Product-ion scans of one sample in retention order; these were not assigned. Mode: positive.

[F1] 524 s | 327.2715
327.2726=100.0
77.0044=47.7
95.0181=9.8
300.1096=9.2
161.1047=8.8
231.7960=7.9
294.0828=7.0
321.8385=6.7
143.0904=6.4
78.0037=5.9
217.1585=5.5
309.2682=5.3
120.9975=5.2
186.0054=5.2
121.1028=4.8
137.0615=4.8
165.0916=4.8
224.8978=4.8
310.2656=4.8
119.0324=4.6
150.9736=4.6
147.0812=4.5
251.0921=4.5
285.0545=4.5
95.0870=4.3
311.2794=4.3
209.1889=4.2
206.8718=4.0

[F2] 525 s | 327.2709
327.2715=100.0
77.0061=72.4
95.0165=40.5
325.1681=15.4
78.0086=11.7
111.0784=9.2
197.0898=8.0
315.0501=7.5
269.0822=7.2
111.0570=7.0
79.0037=6.3
100.9908=6.1
197.7902=5.8
262.9132=5.8
291.2470=5.8
153.1614=5.4
163.0767=5.4
195.9095=5.4
251.0868=5.4
320.9258=5.4
222.1523=5.2
109.0997=4.9
153.9832=4.2
285.1901=3.8
324.7412=3.5
243.1575=3.3
243.1780=3.3
127.0685=3.1

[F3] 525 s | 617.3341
540.0056=100.0
177.1278=75.8
247.9354=75.2
321.2440=58.1
226.9780=52.5
293.1440=52.0
244.9264=49.0
263.1656=46.5
393.9666=45.5
269.9334=43.9
205.1195=42.9
477.9870=40.4
227.9282=39.4
250.1192=38.9
415.1801=38.9
558.0153=37.9
153.0423=36.9
381.1862=33.8
371.2086=33.3
475.9919=32.8
287.9498=30.3
320.2263=29.8
331.9608=28.3
411.9766=28.3
229.9212=26.8
249.1083=26.3
245.9412=25.8
319.2388=25.8

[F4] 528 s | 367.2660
367.2630=100.0
217.1211=27.1
239.0151=26.7
365.2489=26.3
200.0838=23.7
77.0079=23.3
329.2414=19.8
307.2024=19.4
97.1021=17.7
223.1272=17.2
357.2580=16.8
365.0517=16.4
171.0104=15.9
285.2453=15.9
297.1755=15.5
269.0235=15.1
301.9494=15.1
337.1245=15.1
207.1187=14.7
283.0326=14.7
344.0955=14.7
285.1636=13.4
215.0571=12.5
268.9553=12.5
285.0058=12.1
285.1181=12.1
361.2283=12.1
122.1034=11.2

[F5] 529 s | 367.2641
367.2631=100.0
365.2570=25.5
305.8791=16.0
193.0890=14.2
330.9442=13.1
329.1942=11.6
102.9630=11.0
265.1346=11.0
327.0683=10.4
147.0837=10.1
285.1290=9.8
178.9986=9.5
186.9931=9.5
292.1347=9.5
349.2031=9.5
209.0753=9.2
123.1184=8.9
182.9952=8.9
306.9355=8.6
177.0295=8.3
179.1080=8.3
230.1817=8.3
305.2378=8.3
346.1537=8.3
348.0201=8.3
286.0461=8.0
114.9516=7.7
194.9471=7.7

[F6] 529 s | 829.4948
829.4945=100.0
184.0745=14.8
185.0776=13.5
258.1218=11.8
340.2294=10.7
616.5324=10.0
190.9520=9.3
394.1129=8.6
415.2450=8.4
155.1117=8.2
141.0838=8.0
222.9920=8.0
577.0394=8.0
270.9237=7.8
133.0882=7.5
182.8713=7.1
330.9226=7.1
354.2874=7.1
195.0954=6.9
244.1066=6.9
271.1472=6.9
238.0965=6.7
435.0848=6.7
299.0593=6.6
487.1015=6.6
538.2167=6.6
826.5363=6.6
181.0226=6.4

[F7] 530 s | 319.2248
319.2249=100.0
207.0562=4.1
220.0221=4.0
151.9631=3.5
207.0999=3.2
293.1239=2.9
218.9823=2.7
309.1701=2.7
281.2459=2.6
306.1224=2.6
205.9896=2.5
245.1456=2.4
267.8265=2.4
244.9580=2.3
230.8246=2.3
177.1322=2.1
259.0450=2.1
287.0952=2.1
285.2360=1.9
314.9530=1.9
272.8561=1.8
291.1963=1.8
137.9863=1.8
145.0239=1.6
228.0235=1.1
245.0727=1.1
172.9491=1.0
317.2012=0.9

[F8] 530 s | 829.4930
829.4927=100.0
340.2466=5.9
228.1202=5.8
494.1124=5.6
356.9927=5.5
729.7466=5.5
123.0837=5.4
784.0122=5.1
184.0735=5.0
219.1233=5.0
492.2544=4.8
289.1050=4.7
315.1814=4.7
314.0207=4.6
562.3715=4.6
343.2613=4.4
408.9665=4.3
165.0860=4.2
276.0435=4.2
318.0341=4.2
759.6672=4.1
121.0640=4.0
308.1680=4.0
312.8935=4.0
320.2672=4.0
415.2005=4.0
86.0961=3.9
214.0813=3.9

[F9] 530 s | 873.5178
873.5166=100.0
359.1747=11.3
801.4238=8.9
346.1547=7.5
171.0361=7.0
208.1083=6.9
462.5578=6.7
623.3218=6.6
431.8600=6.4
501.3560=6.4
233.0177=6.3
510.5422=6.1
607.4516=6.1
271.1561=5.8
322.2521=5.8
446.1568=5.8
487.9655=5.8
759.1904=5.8
309.0949=5.6
417.9778=5.6
523.9564=5.6
627.9421=5.6
862.9443=5.6
594.9002=5.5
856.4320=5.5
870.9711=5.5
131.0874=5.3
159.0052=5.3

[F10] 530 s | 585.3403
217.1216=100.0
161.0609=40.1
218.1257=16.7
261.1430=14.3
162.0596=8.6
217.0794=8.4
342.1167=7.0
219.1290=6.4
310.0304=6.4
220.1282=6.1
77.0054=5.7
236.9466=5.3
269.1901=5.2
294.9496=5.2
177.0525=5.1
181.1230=5.1
225.8701=5.1
263.1300=4.9
276.2022=4.9
502.1801=4.8
567.6229=4.7
583.3185=4.7
297.9355=4.5
189.0438=4.4
173.0967=4.3
421.0888=4.3
461.1448=4.3
123.0408=4.2

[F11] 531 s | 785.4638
785.4617=100.0
184.0748=96.4
185.0780=14.0
463.2084=8.3
271.1106=8.1
102.0689=7.3
739.4556=6.8
507.2542=6.7
596.0429=6.7
712.3628=6.7
178.9838=6.3
455.6599=5.7
219.1769=5.5
393.1735=5.5
284.9972=5.1
244.1043=5.0
308.0146=5.0
317.1312=5.0
444.1205=5.0
460.0968=5.0
383.1424=4.8
602.0479=4.8
135.0840=4.7
315.1496=4.7
352.2233=4.7
420.2784=4.7
591.0618=4.6
603.3920=4.6

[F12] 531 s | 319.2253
319.2250=100.0
317.2094=5.0
280.1844=3.4
96.1232=3.3
317.1789=3.1
315.9326=3.0
191.0742=2.9
239.1094=2.6
227.0428=2.5
236.9997=2.5
289.8730=2.5
293.1268=2.5
273.0312=2.2
120.0172=2.1
162.0727=2.1
205.0173=2.1
263.1728=2.0
311.8215=2.0
124.0880=2.0
250.0411=2.0
302.1020=2.0
131.0861=1.8
161.9885=1.8
316.0231=1.8
243.0872=1.7
187.0217=1.6
291.1028=1.6
123.0437=1.5

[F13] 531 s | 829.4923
829.4925=100.0
227.0877=7.4
184.0740=5.8
190.9497=5.8
399.3839=4.8
218.0028=4.2
502.2110=4.1
610.0957=4.0
825.6885=3.8
783.4962=3.7
99.0432=3.6
155.0139=3.6
279.1394=3.5
233.0385=3.4
243.1197=3.4
319.8797=3.4
624.3434=3.3
183.0615=3.2
315.1458=3.2
785.1944=3.2
233.2003=3.2
289.0970=3.2
361.0587=3.2
796.5578=3.2
260.9521=3.1
271.1313=3.1
331.1682=3.1
401.2520=3.1

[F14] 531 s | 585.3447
217.1231=100.0
161.0602=27.0
218.1268=14.2
219.1271=7.8
261.1451=5.2
263.1675=4.9
379.1584=3.4
409.1904=3.0
198.0686=2.9
522.2457=2.9
467.4832=2.6
420.2065=2.6
551.3135=2.6
217.0280=2.5
319.2255=2.5
252.0227=2.4
351.1024=2.4
422.4557=2.4
218.0922=2.3
268.9320=2.3
253.0722=2.3
157.0873=2.2
275.1375=2.2
373.2365=2.2
171.0256=2.1
211.1473=2.1
311.1792=2.1
496.9725=2.1

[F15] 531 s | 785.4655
785.4648=100.0
184.0746=45.5
185.0782=6.1
451.1884=6.0
124.9979=5.2
782.4838=4.8
81.0685=3.7
783.5688=3.7
461.2404=3.6
608.1522=3.6
232.9133=3.5
80.9488=3.4
253.0835=3.4
340.0802=3.4
394.8971=3.3
111.9594=2.9
332.8688=2.9
326.0716=2.8
544.5937=2.8
215.1246=2.7
305.9262=2.7
415.1220=2.7
89.0563=2.6
408.2836=2.6
781.5405=2.6
754.8226=2.5
782.5706=2.5
311.1454=2.4

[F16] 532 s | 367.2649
367.2605=100.0
159.1229=17.0
319.0613=14.4
217.9640=14.1
364.1397=14.1
191.0837=13.7
179.0703=13.3
123.1169=13.0
84.9581=11.9
306.1985=11.9
306.8718=11.9
314.0110=11.9
235.1315=11.5
244.9533=11.5
306.2544=11.5
154.0250=10.7
325.2211=10.7
188.0754=10.0
200.8920=10.0
253.0541=9.6
134.9962=8.9
365.1893=8.9
208.8516=8.5
171.0160=7.8
290.1278=7.4
299.9453=7.4
265.0533=6.7
332.1897=6.7

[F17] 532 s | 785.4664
785.4653=100.0
184.0740=40.7
713.3654=5.1
125.0024=4.3
403.1954=3.9
781.5135=3.5
535.2687=3.0
263.9303=2.9
648.0429=2.3
246.9011=2.2
715.8655=2.2
141.0878=2.1
739.4616=2.0
139.0052=1.9
155.0243=1.9
203.0655=1.9
329.9480=1.9
533.9788=1.9
112.1128=1.9
385.2220=1.9
411.0048=1.9
109.0660=1.8
143.0379=1.8
199.1241=1.8
241.0106=1.8
351.1850=1.8
516.1832=1.8
782.5060=1.8

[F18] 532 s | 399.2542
143.0169=100.0
399.2569=42.4
183.0659=18.5
397.3145=17.8
149.9852=17.4
125.0202=16.7
157.0263=16.7
349.9230=16.7
357.1797=16.4
246.1134=16.0
126.8688=15.7
335.2326=15.7
356.7382=15.7
207.0188=14.9
381.2492=14.9
201.0605=14.6
209.0709=14.6
329.2023=14.2
378.0034=14.2
171.0170=13.9
340.2257=13.5
351.9744=13.5
383.3302=13.2
98.9866=12.8
131.0875=12.8
137.0058=12.8
147.1188=12.5
173.0220=12.5

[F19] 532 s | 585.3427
217.1239=100.0
161.0592=22.4
218.1290=12.3
261.1454=6.8
193.1215=5.3
543.3684=4.2
565.2553=3.9
163.9865=3.6
162.0623=3.2
269.2542=3.1
111.0718=3.0
238.1006=3.0
433.0960=3.0
541.3929=3.0
83.0873=2.9
153.0014=2.9
246.9631=2.9
419.2095=2.9
390.9973=2.8
209.9811=2.7
350.2687=2.7
359.0461=2.7
403.2801=2.7
181.0741=2.6
250.2528=2.6
390.8559=2.6
391.0903=2.6
417.0633=2.6

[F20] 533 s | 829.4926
829.4982=100.0
184.0763=45.5
446.1992=12.0
530.0714=10.9
185.0816=10.7
258.9686=10.7
332.0681=10.3
249.1134=10.1
279.1267=10.1
321.1094=9.8
341.2514=9.8
295.0061=9.4
356.2213=9.4
350.0231=9.0
757.3957=9.0
765.0316=8.8
410.7567=8.5
574.1003=8.5
652.6207=8.5
827.4636=8.5
278.0355=8.3
445.1239=8.3
208.9605=8.1
289.8401=8.1
304.1328=8.1
437.1933=8.1
475.0320=8.1
326.1292=7.9

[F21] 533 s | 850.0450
807.9979=100.0
809.0053=48.9
246.9227=16.6
810.0059=15.9
563.9628=13.0
245.9394=12.8
828.1960=12.6
461.1969=10.8
227.9144=10.6
328.9840=10.6
454.4585=10.4
648.8562=10.4
524.9869=10.2
422.0842=10.0
675.9671=10.0
516.2701=9.7
802.6290=9.7
576.9014=9.5
299.9274=9.3
351.0294=9.3
583.9762=9.1
599.0826=9.1
610.3198=9.1
357.1057=8.9
248.9170=8.6
359.9413=8.6
226.9679=8.4
431.9240=8.4

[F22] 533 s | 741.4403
741.4382=100.0
738.4897=2.5
371.1216=2.1
512.2041=2.0
399.2524=2.0
197.1139=1.9
170.0594=1.7
193.0940=1.7
282.9185=1.6
403.1872=1.6
639.1010=1.5
738.5436=1.5
381.2505=1.5
491.2430=1.5
169.0476=1.5
216.9278=1.5
268.8842=1.4
396.9801=1.4
692.1266=1.4
215.1742=1.4
233.1237=1.4
247.0361=1.4
403.1464=1.4
737.4817=1.4
392.1454=1.3
569.2775=1.3
514.4631=1.3
571.0120=1.3

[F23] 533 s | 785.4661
785.4637=100.0
184.0744=74.4
781.5142=8.9
226.9364=5.0
783.6208=4.8
416.4073=4.7
412.1231=4.7
526.1688=4.7
649.0496=4.5
240.0359=4.4
427.1931=4.4
156.0385=4.3
157.1573=4.0
303.9949=4.0
271.1136=3.9
415.1992=3.8
238.9861=3.8
425.1386=3.7
477.1001=3.7
593.6556=3.7
782.5262=3.7
552.2740=3.6
626.6163=3.6
783.2026=3.6
243.8888=3.5
342.1481=3.5
523.2213=3.5
124.0365=3.4

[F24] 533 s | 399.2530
399.2547=100.0
143.0149=64.9
319.1924=21.8
111.0082=21.4
139.0404=19.7
294.6891=19.7
283.1434=18.8
104.0690=17.9
239.1618=17.9
315.2171=17.9
105.0708=17.5
125.0192=17.5
241.0841=17.1
344.7118=17.1
357.0049=16.2
380.2577=16.2
133.9753=15.8
262.2618=15.8
374.1888=15.8
246.9886=15.4
257.0922=15.4
259.0974=15.4
212.1397=15.0
277.2212=15.0
281.2501=14.5
367.9931=14.5
79.0238=14.1
346.0907=14.1

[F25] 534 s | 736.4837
736.4866=100.0
205.1060=12.5
347.1931=12.5
653.2300=11.7
132.9895=11.3
254.1083=10.4
149.1358=10.2
470.1996=10.2
680.1467=10.0
223.0431=9.5
234.0438=9.3
234.1891=9.3
247.0265=9.1
452.0417=9.1
518.2012=9.1
98.0666=8.9
277.2190=8.9
175.0263=8.7
544.1551=8.7
160.0807=8.4
221.1313=8.2
374.8700=8.2
386.7591=8.2
369.2797=8.0
427.8065=8.0
607.3366=8.0
662.8624=8.0
115.9584=7.8

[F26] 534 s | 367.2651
367.2637=100.0
233.1431=12.3
365.2470=10.6
293.1372=9.7
157.0163=9.1
297.1165=9.1
356.2343=9.1
153.0008=8.9
205.0275=8.9
197.0092=8.0
342.8080=8.0
277.8644=7.8
365.1365=7.6
218.0905=7.4
247.0062=7.4
173.0980=7.1
196.1263=7.1
210.0770=7.1
319.1165=7.1
86.0568=6.9
95.0833=6.9
251.1275=6.9
282.9915=6.9
268.0037=6.7
267.0300=6.5
365.1886=6.3
77.0070=6.1
166.9463=6.1

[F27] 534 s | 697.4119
697.4138=100.0
400.2416=4.8
315.1785=4.6
337.2497=4.2
339.2353=3.9
270.8990=3.7
531.3656=3.7
271.1483=3.5
239.0906=3.4
399.2461=3.4
541.9329=3.4
531.4235=3.3
87.0476=3.2
197.0796=3.1
322.2388=3.1
146.0928=3.1
320.2211=3.1
509.1462=3.1
659.0224=3.1
576.0734=3.0
183.0345=2.8
253.9882=2.8
319.2225=2.8
447.2173=2.8
333.7971=2.8
499.7993=2.8
623.6824=2.8
181.0144=2.7

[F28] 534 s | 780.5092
780.5142=100.0
693.9980=81.7
736.0350=38.0
277.2184=29.9
417.2686=24.3
102.0590=22.5
694.9826=21.5
233.1915=20.1
359.1578=17.6
280.0909=17.2
366.0981=16.6
185.0670=16.2
294.1852=16.2
375.8622=16.2
244.8235=15.8
261.1281=15.8
477.2443=15.8
549.9092=15.5
239.0400=15.1
263.0721=15.1
408.0354=15.1
732.1658=14.8
119.0787=14.1
146.0927=13.7
545.2573=13.7
586.0840=13.7
122.0722=13.4
129.1028=13.4

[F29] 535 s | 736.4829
736.4797=100.0
147.0800=64.4
205.1099=61.0
89.0594=52.5
155.0332=43.2
121.0671=42.4
277.2203=42.4
367.2636=41.5
459.3975=41.5
182.0240=39.8
475.5667=39.0
425.1466=38.1
491.2523=37.3
550.5406=37.3
581.4131=35.6
209.0720=34.7
425.3166=34.7
131.0691=33.9
278.2222=33.1
83.0463=32.2
197.0344=31.3
301.1682=31.3
346.8707=31.3
102.9475=30.5
117.0534=30.5
157.0840=30.5
173.9812=30.5
403.2159=30.5

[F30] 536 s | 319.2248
319.2247=100.0
289.1970=2.8
301.1644=2.7
132.9655=2.5
154.9388=2.4
145.0157=2.3
297.0338=2.2
199.0746=2.1
190.8923=2.0
123.1160=1.9
163.2141=1.8
272.8522=1.7
233.1418=1.6
291.9044=1.6
84.9584=1.4
207.0625=1.4
317.2106=1.4
167.1038=1.4
261.1814=1.3
302.1780=1.3
212.9121=1.2
225.0409=1.0

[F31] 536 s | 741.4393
741.4396=100.0
737.4774=11.7
95.0873=7.9
216.0505=5.9
271.1163=5.6
133.9641=5.3
188.9867=5.3
331.1656=5.3
89.0615=5.2
353.1925=5.2
197.0677=5.0
364.1273=5.0
621.0315=5.0
573.3774=4.7
367.2632=4.5
213.1109=4.3
396.7385=4.3
509.9125=4.2
739.0612=4.1
210.1196=4.0
399.2565=4.0
739.3757=3.9
635.5952=3.8
454.2377=3.7
177.1161=3.6
285.0991=3.6
397.2239=3.6
405.2160=3.6

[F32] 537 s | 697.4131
697.4124=100.0
321.2426=6.3
319.2151=4.7
399.2626=4.6
271.1175=3.7
271.1537=3.1
396.2920=3.1
335.7788=3.1
141.0520=3.0
89.0599=2.8
282.9655=2.7
454.1966=2.6
260.9068=2.5
471.8871=2.5
267.1057=2.4
306.0141=2.4
146.0911=2.3
133.9698=2.2
221.1991=2.2
231.1401=2.2
322.2556=2.2
375.1590=2.2
102.0661=2.1
355.1160=2.1
213.1018=2.0
237.8939=2.0
272.8456=2.0
315.8022=2.0

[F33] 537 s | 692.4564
692.4545=100.0
109.0648=24.0
290.1979=18.1
447.7639=16.2
121.0607=15.9
184.0758=15.9
358.9968=15.6
190.0514=15.3
82.9459=14.6
531.2783=14.3
190.1225=14.0
537.2734=14.0
422.7918=13.7
309.1838=13.4
383.2236=13.4
395.4847=13.4
530.1740=13.4
249.2617=13.1
119.0854=12.5
345.8367=12.5
243.0802=11.8
269.1459=11.8
277.2126=11.8
458.2033=11.8
478.3210=11.8
204.9666=11.2
256.0856=11.2
327.2658=11.2

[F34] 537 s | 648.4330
648.4279=100.0
165.0909=22.5
277.2238=21.9
121.0652=19.9
337.2454=16.4
140.9993=12.1
133.0842=11.3
234.1866=10.7
273.0783=10.4
297.1727=10.4
403.2704=9.8
191.0074=9.6
266.1527=9.6
179.0899=8.8
340.8879=8.2
147.0424=8.0
243.0559=8.0
211.0258=7.6
221.0872=7.6
254.1103=7.6
302.1305=7.6
554.5060=7.6
461.5023=7.4
635.8045=7.4
227.9544=7.2
560.4001=7.2
638.6077=7.2
233.1806=7.0

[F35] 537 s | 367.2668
367.2652=100.0
331.3124=15.2
307.2057=13.7
197.0756=13.3
337.1595=11.4
180.1204=11.1
97.0667=10.4
119.9274=10.0
226.0327=9.7
311.1011=9.5
153.0077=9.2
365.1066=9.0
309.0781=8.8
81.0679=8.1
124.0897=8.1
247.0825=8.1
269.1339=8.1
342.1546=8.1
201.0862=7.8
284.9899=7.8
299.1430=7.6
324.2777=7.6
350.3105=7.6
314.2048=7.3
349.2562=7.3
259.1669=7.1
334.2554=7.1
181.0836=6.9

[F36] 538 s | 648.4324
648.4302=100.0
277.2166=22.9
121.0658=16.3
165.0925=12.9
209.1146=12.7
337.2370=11.5
87.0447=11.0
321.2406=10.8
199.0323=10.6
464.2888=10.0
168.1060=9.8
154.2025=9.4
166.8988=9.2
638.7947=8.5
520.1377=8.3
533.3322=8.3
142.0232=8.1
142.9996=7.9
397.2133=7.9
139.0072=7.5
139.0400=7.5
233.1795=7.5
149.0963=7.3
271.1150=7.3
568.2734=7.3
90.0616=7.1
419.1967=7.1
511.9559=7.1

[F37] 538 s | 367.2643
367.2648=100.0
263.1609=17.0
239.9391=15.9
177.0069=14.5
258.9709=14.5
285.0821=14.1
303.0657=14.1
91.0564=13.4
208.0058=13.4
236.0696=13.4
211.9908=13.1
180.9957=12.7
293.1815=12.7
348.1123=12.7
353.1987=12.7
331.6883=12.0
326.1249=11.7
304.0389=11.3
270.0284=11.0
319.2690=11.0
153.0002=10.6
256.8044=10.6
353.2922=10.6
115.9650=10.2
136.0142=10.2
156.9778=10.2
87.0463=9.9
221.0457=9.2

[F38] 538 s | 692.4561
692.4582=100.0
89.0599=92.1
132.9621=73.3
319.2213=67.3
277.8004=63.4
539.1009=58.4
413.2433=57.4
323.0959=54.4
333.1377=52.5
425.8130=48.5
205.1429=46.5
374.0998=46.5
476.2761=46.5
251.1237=45.6
156.0052=44.6
251.0546=44.6
633.9316=43.6
87.0415=41.6
427.2768=40.6
320.2306=39.6
286.9401=38.6
500.1440=38.6
199.0758=37.6
202.9411=37.6
229.1426=37.6
279.0130=37.6
294.7765=37.6
313.2817=36.6

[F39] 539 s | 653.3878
653.3901=100.0
177.1221=3.9
217.8326=3.9
184.0787=3.8
288.1844=3.8
367.2632=3.4
123.0414=3.0
139.0721=3.0
267.0006=2.9
139.0404=2.8
284.1381=2.8
608.5314=2.8
650.2916=2.8
157.0182=2.7
402.0057=2.5
607.3362=2.5
419.1866=2.5
438.2430=2.5
584.7098=2.5
169.9809=2.3
291.2355=2.3
349.2242=2.3
296.7721=2.2
556.2806=2.2
135.0877=2.2
227.0322=2.1
239.1976=2.1
322.1250=2.1

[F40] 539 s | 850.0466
808.0024=100.0
809.0013=29.4
850.0494=13.9
461.1629=12.8
804.4492=11.5
771.4756=11.1
249.1384=10.6
333.8254=10.2
745.6370=10.2
217.0201=9.1
266.8908=9.1
419.8208=9.1
460.9890=8.9
359.9496=8.6
848.4764=8.6
284.0183=8.4
471.2314=8.4
655.5714=8.4
728.3519=8.4
353.0721=8.2
453.0725=8.2
466.6694=8.2
583.0382=8.2
675.9839=8.2
346.9798=8.0
438.0367=8.0
455.1913=8.0
236.9603=7.7

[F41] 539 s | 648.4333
648.4247=100.0
155.0190=37.9
89.0610=32.4
80.0539=31.3
184.0036=29.7
337.2358=28.0
303.1281=26.4
341.0955=26.4
92.0836=25.8
183.0671=25.8
615.5070=24.2
335.2191=23.6
277.2138=23.1
174.9486=22.5
445.1916=22.5
608.1029=22.5
442.8632=22.0
590.4413=22.0
117.0552=21.4
121.0647=21.4
397.0047=21.4
156.9841=20.9
421.1542=20.3
271.1638=19.8
97.0626=19.2
184.1053=19.2
165.0914=18.7
193.0483=18.7

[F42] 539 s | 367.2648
367.2679=100.0
355.0735=20.8
175.1274=13.9
261.1050=13.6
305.1375=12.8
155.0769=12.5
176.1256=12.3
203.0602=11.7
361.1484=11.2
145.0159=10.9
197.0462=10.4
123.0223=10.1
247.1348=10.1
168.9853=9.6
139.0384=9.3
231.0990=9.1
338.2062=9.1
118.0346=8.8
158.9698=8.8
197.0775=8.8
329.3469=8.8
338.8858=8.8
145.1066=8.3
283.0245=8.3
216.0026=8.0
249.1162=8.0
80.9494=7.7
318.0638=7.7

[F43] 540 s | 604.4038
604.4003=100.0
277.2245=35.6
133.0825=19.3
359.1788=16.3
165.0893=16.0
559.3837=14.8
177.1127=14.3
175.0288=14.0
251.0944=13.8
372.9713=13.8
483.1407=13.8
560.3757=11.8
143.0143=11.5
482.4308=11.0
233.1959=10.5
549.3437=10.5
155.0309=10.3
351.1841=10.0
518.7954=10.0
147.0769=9.8
172.9507=9.8
561.4031=9.8
145.8657=9.5
178.9693=9.5
234.9319=9.5
468.2099=9.5
167.1005=9.3
209.1049=9.3

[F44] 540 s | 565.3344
565.3346=100.0
155.0310=4.6
191.0359=3.0
184.0740=2.9
354.1016=2.8
173.0208=2.6
131.0887=2.5
385.7529=2.4
530.2698=2.4
199.0963=2.3
391.2447=2.3
97.0656=2.2
119.0853=2.2
154.0629=2.2
169.0502=2.2
522.0514=2.2
381.2360=2.2
289.1743=2.1
358.0754=2.1
439.9538=2.1
530.1758=2.1
140.0547=2.1
86.0961=2.0
139.0339=2.0
173.0463=2.0
209.0500=2.0
417.2440=2.0
217.0349=1.9

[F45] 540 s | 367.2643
367.2652=100.0
252.1979=21.8
212.9611=21.0
210.9954=20.2
215.1324=20.2
152.0591=19.1
246.9512=18.7
326.0402=15.6
140.9938=15.2
285.0260=15.2
115.0356=14.4
311.0639=14.0
289.2030=13.6
297.8717=13.6
339.1560=13.6
307.2098=13.2
102.9629=12.8
159.0101=12.8
179.0146=12.5
301.2462=12.5
324.0356=12.5
301.9792=12.1
90.9759=11.7
198.0184=11.3
287.0634=11.3
257.1385=10.9
137.0075=10.5
269.1435=10.5

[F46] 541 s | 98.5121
87.0052=100.0
96.0095=74.5
97.0085=53.8
78.9981=28.2
88.0055=23.8
82.9982=18.9
96.8901=17.6

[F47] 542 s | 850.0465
807.9941=100.0
850.0363=38.7
509.1780=31.3
808.9924=30.9
255.9856=23.9
184.0724=20.6
212.9119=19.8
339.2321=18.5
421.2449=18.5
425.2699=18.1
401.1849=17.7
470.1794=17.7
635.9624=17.7
224.8811=17.3
435.9808=17.3
137.1373=16.5
262.1519=16.5
242.1478=16.1
291.0134=15.2
639.3293=15.2
191.1194=14.8
451.9649=14.8
510.6738=14.8
675.9548=14.8
806.1951=14.8
277.2136=14.4
362.9077=14.4
602.8165=14.4

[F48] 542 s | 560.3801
560.3815=100.0
167.0712=14.2
277.2184=14.2
141.0033=11.9
404.2347=11.9
213.1538=11.3
309.1954=10.4
501.8080=10.4
407.1689=10.0
292.9593=9.3
170.0581=9.1
353.7307=9.1
82.0036=8.9
231.1815=8.9
526.9957=8.9
465.9576=8.6
200.0200=8.4
358.2355=8.4
399.2452=8.4
399.2839=8.4
400.7419=8.4
204.0236=8.0
262.2530=8.0
473.7628=8.0
159.0727=7.7
228.9297=7.7
358.9949=7.5
253.1020=7.3

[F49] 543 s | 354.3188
331.3036=100.0
354.3149=61.6
349.3081=29.6
85.0483=25.7
131.0904=24.1
313.2967=21.2
153.0377=17.9
127.0986=16.0
216.1117=15.3
123.1161=14.7
132.9646=14.7
95.0161=14.0
77.0222=13.7
97.0476=13.4
141.1104=13.4
168.0328=12.4
231.1251=12.4
289.2542=12.1
332.3228=12.1
333.1994=11.7
132.0958=11.4
230.1433=11.4
291.8421=11.4
169.1640=11.1
197.0047=11.1
250.1608=11.1
307.1489=11.1
144.0417=10.7

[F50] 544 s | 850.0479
808.0036=100.0
809.0024=21.4
184.0747=17.5
850.0433=14.1
248.9179=11.3
426.6922=10.7
769.3890=10.5
479.7202=10.3
224.9940=10.1
307.1221=9.7
170.0208=8.7
525.6982=8.5
154.0304=8.3
675.9702=8.3
281.0497=8.1
347.9520=8.1
443.9886=8.1
516.1188=8.1
468.0315=7.9
549.5932=7.9
562.3068=7.7
235.9748=7.5
167.9386=7.3
319.9419=7.3
409.9349=7.3
212.9091=7.1
248.8523=7.1
253.9965=7.1

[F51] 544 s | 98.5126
87.0051=100.0
96.0106=93.5
97.0100=47.1
88.0050=27.8
77.9989=13.5
94.0284=10.0
79.9388=9.3

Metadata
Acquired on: maXis 4G
Run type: blank
Data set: Nobel twin study blood plasma
Keywords: blood, serum, twins, NAFLD, Cirrhosis
